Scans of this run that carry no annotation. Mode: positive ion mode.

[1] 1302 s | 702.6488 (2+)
81.0699 = 5
105.0698 = 40
106.0731 = 6
117.0697 = 20
122.0962 = 6
131.0855 = 30
132.0891 = 6
145.1009 = 12
159.1168 = 5
187.1476 = 5
201.1638 = 5
355.2995 = 15
356.3029 = 14
358.3105 = 24
367.2991 = 5
368.3029 = 5
375.3362 = 5
384.3257 = 89
385.3291 = 100
401.3522 = 33
402.3556 = 49
666.6025 = 12

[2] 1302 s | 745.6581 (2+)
60.0809 = 14
105.0699 = 43
106.0732 = 5
117.0697 = 15
131.0857 = 16
145.1010 = 7
187.1471 = 6
201.1647 = 5
355.3000 = 11
356.3020 = 5
367.2998 = 6
384.3257 = 100
385.3289 = 32
386.3409 = 44
387.3444 = 48
401.3528 = 68
402.3542 = 14
403.3690 = 12
404.3719 = 14
546.4069 = 5
665.5969 = 15
668.6126 = 7

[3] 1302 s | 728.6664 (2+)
56.1687 = 4
88.9469 = 4
105.0699 = 35
117.0695 = 12
122.0961 = 8
131.0856 = 18
145.1016 = 9
150.7292 = 4
155.7524 = 4
181.8130 = 3
201.1637 = 6
355.2989 = 14
367.2976 = 6
384.3254 = 100
386.3406 = 38
387.3419 = 4
401.3528 = 44
403.3677 = 7
414.3744 = 4
647.6293 = 7
665.5933 = 8
697.4542 = 5

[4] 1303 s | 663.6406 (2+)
57.0699 = 6
60.3150 = 4
82.7472 = 4
84.2392 = 5
90.2543 = 5
100.1120 = 65
117.1386 = 16
364.3572 = 26
381.3833 = 100
383.1387 = 16
439.2022 = 34
454.5359 = 6
461.7998 = 6
495.2643 = 81
551.3279 = 36
607.3903 = 12
645.6249 = 33

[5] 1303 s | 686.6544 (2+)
105.0698 = 90
106.0731 = 15
117.0697 = 12
122.0963 = 11
131.0855 = 15
132.0885 = 4
145.1013 = 5
355.2990 = 5
356.3033 = 8
358.3107 = 6
384.3259 = 35
385.3291 = 46
386.3412 = 92
387.3445 = 100
401.3515 = 11
402.3553 = 16
403.3678 = 11
404.3711 = 12
668.6122 = 4

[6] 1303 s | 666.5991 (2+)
83.0854 = 5
100.1119 = 100
101.1152 = 17
117.1385 = 21
118.1420 = 4
364.3558 = 13
365.3596 = 13
366.3716 = 11
367.3761 = 19
381.3833 = 46
382.3866 = 65
383.3989 = 52
384.4022 = 60
385.3295 = 4
648.6472 = 74

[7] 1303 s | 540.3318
105.1250 = 69
177.8218 = 81
211.9539 = 88
484.4189 = 100

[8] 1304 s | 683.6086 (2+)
83.0854 = 7
100.1119 = 73
101.1154 = 20
105.0697 = 32
117.0697 = 17
117.1383 = 14
118.1422 = 4
131.0854 = 23
145.1011 = 9
187.1478 = 4
355.2987 = 17
364.3575 = 11
365.3598 = 23
366.3649 = 15
367.2981 = 6
381.3834 = 50
382.3866 = 99
383.3899 = 65
384.3256 = 100
386.3421 = 4
401.3525 = 31
647.6352 = 97

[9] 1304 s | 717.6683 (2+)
91.9917 = 8
95.0856 = 9
105.0698 = 100
106.0734 = 9
117.0696 = 14
122.0964 = 22
131.0855 = 20
145.1012 = 7
355.2991 = 15
372.3264 = 25
382.3087 = 24
384.3256 = 100
385.3300 = 22
386.3404 = 30
387.3441 = 37
399.3357 = 17
400.3201 = 7
401.3520 = 40
402.3558 = 15
404.3702 = 10
417.3464 = 27
663.5775 = 11

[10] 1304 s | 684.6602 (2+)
100.1122 = 29
101.1153 = 21
105.0699 = 58
106.0733 = 9
117.0698 = 26
131.0854 = 34
145.1012 = 13
173.1319 = 10
355.2991 = 12
365.3612 = 11
368.3015 = 13
381.3838 = 15
382.3857 = 42
383.3900 = 54
384.3252 = 87
384.3922 = 16
385.2839 = 10
385.3287 = 100
386.3414 = 24
401.3524 = 27
402.3542 = 29
648.6360 = 62

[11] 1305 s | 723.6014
59.0494 = 3
59.0605 = 2
64.0430 = 1
191.9811 = 1
378.8965 = 2
412.2081 = 2
723.5997 = 100

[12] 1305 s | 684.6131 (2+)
100.1120 = 41
101.1156 = 14
105.0700 = 54
106.0733 = 14
117.0701 = 24
131.0853 = 36
145.1011 = 14
355.2984 = 9
356.3030 = 14
365.3603 = 13
366.3630 = 13
381.3840 = 14
382.3866 = 37
383.3899 = 45
384.3264 = 73
384.3937 = 21
385.2843 = 9
385.3292 = 100
386.3389 = 15
401.3521 = 18
402.3549 = 29
648.6372 = 50

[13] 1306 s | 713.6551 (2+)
67.6116 = 3
75.9327 = 3
86.8700 = 3
91.9914 = 7
95.0856 = 4
105.0698 = 73
117.0697 = 7
122.0962 = 10
131.0854 = 11
145.1014 = 6
207.7309 = 3
355.2967 = 5
384.3255 = 59
386.3432 = 18
387.3466 = 4
401.3520 = 15
412.3562 = 7
414.3195 = 7
414.3725 = 100
431.3980 = 15
635.5891 = 4
672.1232 = 4

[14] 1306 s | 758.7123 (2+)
58.0653 = 6
74.0964 = 87
78.1112 = 4
91.9914 = 7
97.0667 = 5
105.0697 = 46
117.0699 = 12
131.0854 = 10
143.6849 = 6
144.1862 = 5
145.1008 = 7
187.1491 = 5
198.2893 = 5
214.7313 = 6
355.2988 = 15
384.3253 = 69
386.3414 = 17
401.3519 = 31
412.3579 = 6
414.3725 = 100
431.3991 = 23
695.6420 = 7

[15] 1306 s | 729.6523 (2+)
105.0698 = 59
117.0699 = 32
122.0964 = 8
131.0856 = 29
145.1013 = 7
173.1321 = 8
187.1481 = 7
201.1636 = 5
355.2982 = 11
356.3014 = 8
367.2968 = 5
383.3292 = 8
384.3258 = 100
385.3280 = 35
386.3414 = 45
387.3449 = 11
401.3521 = 45
402.3568 = 14
403.3653 = 9
412.3573 = 67
429.3853 = 25
666.5949 = 6

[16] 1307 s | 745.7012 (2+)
59.0606 = 6
60.0809 = 13
105.0698 = 43
106.0733 = 11
117.0699 = 12
122.0963 = 9
131.0856 = 18
145.1009 = 5
286.2194 = 5
353.2880 = 5
355.2985 = 14
356.2998 = 4
384.3256 = 100
385.3297 = 44
386.3416 = 47
387.3446 = 54
401.3535 = 72
402.3577 = 21
403.3667 = 11
404.3707 = 12
665.5935 = 12
668.6175 = 10

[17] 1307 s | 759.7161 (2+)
58.0654 = 8
59.0606 = 100
74.0964 = 44
88.4529 = 5
103.0134 = 5
105.0698 = 29
106.0730 = 8
114.3311 = 5
131.0856 = 9
228.0865 = 5
231.6749 = 5
257.2229 = 5
384.3254 = 29
385.3293 = 27
401.3510 = 10
402.3560 = 11
414.3728 = 22
415.3734 = 34
432.3994 = 7
461.8207 = 5
545.4583 = 6
607.3051 = 6

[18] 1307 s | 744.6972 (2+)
59.0605 = 8
60.0809 = 12
91.9979 = 3
105.0697 = 43
117.0698 = 8
122.0966 = 7
131.0853 = 11
145.1013 = 5
187.1472 = 4
355.2974 = 9
382.3083 = 5
384.2754 = 4
384.3257 = 63
386.3412 = 100
399.3368 = 4
400.3582 = 6
401.3507 = 33
403.3678 = 20
417.3476 = 3
663.5839 = 4
667.6104 = 8
681.5949 = 4

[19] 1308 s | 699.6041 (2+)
81.0700 = 10
91.9978 = 14
105.0698 = 86
117.0697 = 18
122.0966 = 19
131.0856 = 26
145.1004 = 12
159.1174 = 9
215.5790 = 8
246.5518 = 8
333.9477 = 8
355.3025 = 14
365.2827 = 9
382.3120 = 41
384.3256 = 100
399.3343 = 36
400.3170 = 19
400.3575 = 26
401.3542 = 48
417.3456 = 18
663.5850 = 10
696.1907 = 8

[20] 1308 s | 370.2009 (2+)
51.8415 = 1
60.6654 = 1
66.5634 = 1
70.0648 = 2
84.0806 = 6
86.0597 = 3
96.0807 = 2
101.6143 = 2
101.7923 = 2
103.3216 = 2
107.0489 = 3
133.0642 = 2
145.0649 = 2
164.9607 = 2
170.1388 = 2
198.1845 = 4
199.1887 = 6
215.2106 = 2
224.7478 = 2
328.1546 = 11
352.1910 = 3
370.2006 = 100

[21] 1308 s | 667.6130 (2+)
100.1120 = 62
101.1154 = 20
105.0697 = 89
117.0697 = 14
117.1385 = 12
122.0961 = 8
131.0853 = 22
145.1013 = 8
355.2992 = 10
365.3596 = 11
366.3672 = 12
367.3740 = 12
368.3804 = 8
381.3818 = 19
382.3866 = 38
383.3927 = 36
384.3266 = 44
384.4014 = 32
385.4048 = 28
386.3413 = 100
403.3699 = 9
649.6504 = 50

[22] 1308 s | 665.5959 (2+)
83.0854 = 5
100.1120 = 99
117.1385 = 22
364.3570 = 25
366.3727 = 23
381.3835 = 100
383.3990 = 97
384.3252 = 4
647.6443 = 65

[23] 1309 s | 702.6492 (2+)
105.0698 = 35
106.0730 = 6
117.0697 = 17
118.0733 = 3
122.0964 = 5
131.0854 = 21
132.0887 = 7
145.1010 = 8
159.1168 = 4
187.1483 = 4
201.1635 = 4
355.2989 = 12
356.3023 = 11
358.3097 = 20
367.2995 = 4
368.3022 = 7
375.3367 = 6
384.3255 = 79
385.3288 = 100
401.3518 = 38
402.3555 = 49
666.6007 = 12

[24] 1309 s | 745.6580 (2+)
59.0494 = 6
60.0810 = 14
105.0697 = 44
106.0732 = 6
117.0700 = 11
122.0963 = 6
131.0859 = 18
143.0844 = 5
145.1009 = 6
355.2986 = 8
356.3035 = 5
384.3256 = 100
385.3291 = 35
386.3415 = 38
387.3441 = 44
401.3531 = 69
402.3560 = 18
403.3701 = 7
404.3708 = 14
665.5948 = 17
668.6136 = 8
682.5925 = 6

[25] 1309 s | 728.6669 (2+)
80.8921 = 4
105.0698 = 42
117.0698 = 12
122.0962 = 5
131.0854 = 17
145.1016 = 8
187.1476 = 5
206.6622 = 4
284.3472 = 4
335.2706 = 3
355.3012 = 17
356.5910 = 3
367.3003 = 5
383.3913 = 4
384.3258 = 100
386.3418 = 37
401.3515 = 45
403.3680 = 5
469.3555 = 4
624.9641 = 3
647.6353 = 8
665.5955 = 9

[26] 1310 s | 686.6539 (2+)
95.0854 = 4
105.0698 = 99
106.0731 = 17
117.0698 = 15
118.0730 = 4
122.0964 = 12
131.0853 = 16
132.0888 = 5
145.1009 = 7
159.1165 = 3
355.2992 = 5
356.3034 = 7
358.3089 = 5
384.3255 = 36
385.3291 = 48
386.3413 = 95
387.3446 = 100
401.3522 = 10
402.3554 = 14
403.3678 = 12
404.3707 = 13
668.6201 = 5

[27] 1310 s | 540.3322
100.0616 = 82
113.8483 = 91
113.9518 = 89
139.1268 = 85
182.1831 = 88
295.7660 = 89
447.0835 = 100

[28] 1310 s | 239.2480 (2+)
52.9223 = 1
54.4923 = 1
59.9179 = 1
60.1418 = 1
89.0597 = 4
90.4784 = 1
107.8997 = 1
116.9680 = 2
119.6262 = 1
130.1590 = 1
157.1694 = 10
239.2478 = 100

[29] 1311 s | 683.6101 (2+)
83.0856 = 5
100.1120 = 71
101.1152 = 24
105.0698 = 37
117.0696 = 19
117.1387 = 16
131.0853 = 24
143.0857 = 5
145.1010 = 13
187.1478 = 6
355.2981 = 15
364.3565 = 10
365.3597 = 25
366.3629 = 14
367.3002 = 6
381.3835 = 54
382.3867 = 100
382.4356 = 6
383.3897 = 73
384.3257 = 94
401.3527 = 27
647.6351 = 82

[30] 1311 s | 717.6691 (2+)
105.0699 = 99
117.0697 = 16
122.0964 = 17
131.0853 = 21
145.1012 = 14
171.1169 = 8
355.2984 = 16
358.3105 = 7
359.3152 = 8
372.3263 = 22
382.3089 = 23
384.3265 = 100
385.3286 = 28
386.3409 = 39
387.3452 = 48
399.3367 = 23
400.3191 = 13
401.3520 = 37
402.3556 = 10
403.3670 = 9
404.3693 = 13
417.3472 = 24

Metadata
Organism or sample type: Homo sapiens
Instrument: Thermo Q Exactive Orbitrap
This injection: material: lung cancer cells; method: reversed phase C30, positive mode; strain: A549; treatment: 13C3 serine tracer; time: 24 hours; genotype: wild type
Data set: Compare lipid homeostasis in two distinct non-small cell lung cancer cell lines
